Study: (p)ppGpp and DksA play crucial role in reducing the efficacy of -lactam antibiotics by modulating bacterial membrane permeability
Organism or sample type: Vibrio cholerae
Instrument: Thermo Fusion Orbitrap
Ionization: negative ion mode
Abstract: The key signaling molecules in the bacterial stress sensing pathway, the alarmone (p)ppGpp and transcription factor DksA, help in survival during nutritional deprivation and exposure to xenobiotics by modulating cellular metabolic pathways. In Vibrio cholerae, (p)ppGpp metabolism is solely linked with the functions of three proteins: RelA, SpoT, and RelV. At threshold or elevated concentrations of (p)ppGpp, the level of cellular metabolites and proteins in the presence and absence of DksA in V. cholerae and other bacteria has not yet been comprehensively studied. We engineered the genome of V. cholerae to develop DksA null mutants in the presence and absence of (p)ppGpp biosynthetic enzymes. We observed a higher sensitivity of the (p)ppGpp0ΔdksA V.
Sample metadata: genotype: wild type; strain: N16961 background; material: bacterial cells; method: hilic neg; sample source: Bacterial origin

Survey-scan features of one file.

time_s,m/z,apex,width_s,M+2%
118,804.002,1.1e4,14,-
118,305.977,1.1e4,12,-
118,606.994,1.1e4,9,-
118,339.948,9.6e3,18,-
118,929.009,7.7e3,12,-
118,878.988,7.3e3,11,-
118,948.249,7.0e3,20,-
120,301.983,4.7e4,14,-
120,329.483,4.7e4,16,-
120,499.657,4.3e4,12,-
120,328.484,4.1e4,14,-
120,836.509,4.1e4,16,-
120,693.336,4.0e4,16,-
120,978.683,3.9e4,12,-
120,498.325,3.9e4,18,-
120,330.482,3.6e4,14,-
120,407.989,3.6e4,14,-
120,303.980,3.6e4,16,-
120,497.659,3.5e4,14,-
120,356.983,3.5e4,14,-
120,980.014,3.5e4,16,73
120,106.923,3.3e4,14,-
120,980.680,3.3e4,14,-
120,981.345,3.3e4,18,-
120,127.943,3.2e4,16,-
120,108.920,3.2e4,16,-
120,82.972,3.0e4,14,-
120,982.678,3.0e4,9,-
120,517.990,2.9e4,12,-
120,979.349,2.8e4,18,-
120,943.015,2.8e4,16,-
120,218.941,2.8e4,18,-
120,354.986,2.7e4,14,-
120,248.979,2.6e4,16,-
120,697.330,2.6e4,16,-
120,658.666,2.6e4,12,-
120,783.672,2.5e4,14,-
120,355.984,2.3e4,14,-
120,730.003,2.2e4,14,-
120,517.324,2.2e4,11,-
120,96.987,2.2e4,16,-
120,677.666,2.1e4,16,-
120,835.511,2.1e4,16,-
120,331.480,2.1e4,12,-
120,480.310,2.1e4,12,-
120,552.660,2.1e4,14,-
120,437.486,2.1e4,14,-
120,551.994,2.1e4,11,-
120,661.329,2.0e4,9,-
120,480.657,2.0e4,16,-
120,766.004,2.0e4,12,-
120,463.655,2.0e4,11,-
120,942.016,2.0e4,16,-
120,766.670,1.9e4,16,-
120,481.989,1.9e4,14,-
120,246.982,1.9e4,14,-
120,490.490,1.9e4,12,-
120,782.341,1.9e4,14,-
120,731.334,1.9e4,12,-
120,436.488,1.9e4,12,-
120,675.668,1.8e4,14,-
120,408.988,1.8e4,18,-
120,445.322,1.8e4,14,-
120,382.486,1.8e4,11,-
120,802.005,1.8e4,14,-
120,91.967,1.8e4,12,-
120,657.335,1.8e4,14,-
120,927.011,1.8e4,16,-
120,872.011,1.7e4,14,-
120,701.644,1.7e4,20,-
120,697.996,1.7e4,16,-
120,302.981,1.7e4,14,-
120,875.339,1.7e4,12,-
120,732.000,1.7e4,14,-
120,802.671,1.7e4,9,-
120,199.970,1.6e4,16,-
120,551.329,1.6e4,14,-
120,466.984,1.6e4,12,-
120,640.999,1.6e4,14,-
120,587.995,1.6e4,12,-
120,842.740,1.6e4,20,-
120,358.980,1.6e4,12,-
120,445.987,1.6e4,12,-
120,841.335,1.5e4,18,-
120,841.999,1.5e4,14,-
120,479.992,1.5e4,16,-
120,819.007,1.5e4,11,-
120,435.489,1.5e4,16,-
120,768.002,1.4e4,20,-
120,299.986,1.4e4,14,-
120,640.333,1.4e4,11,-
120,163.902,1.4e4,25,-
120,977.351,1.4e4,11,-
120,846.979,1.4e4,18,-
120,983.343,1.3e4,20,-
120,692.004,1.3e4,12,-
120,704.307,1.3e4,21,-
120,488.493,1.3e4,14,-
120,553.991,1.2e4,14,-
120,878.258,1.2e4,12,-
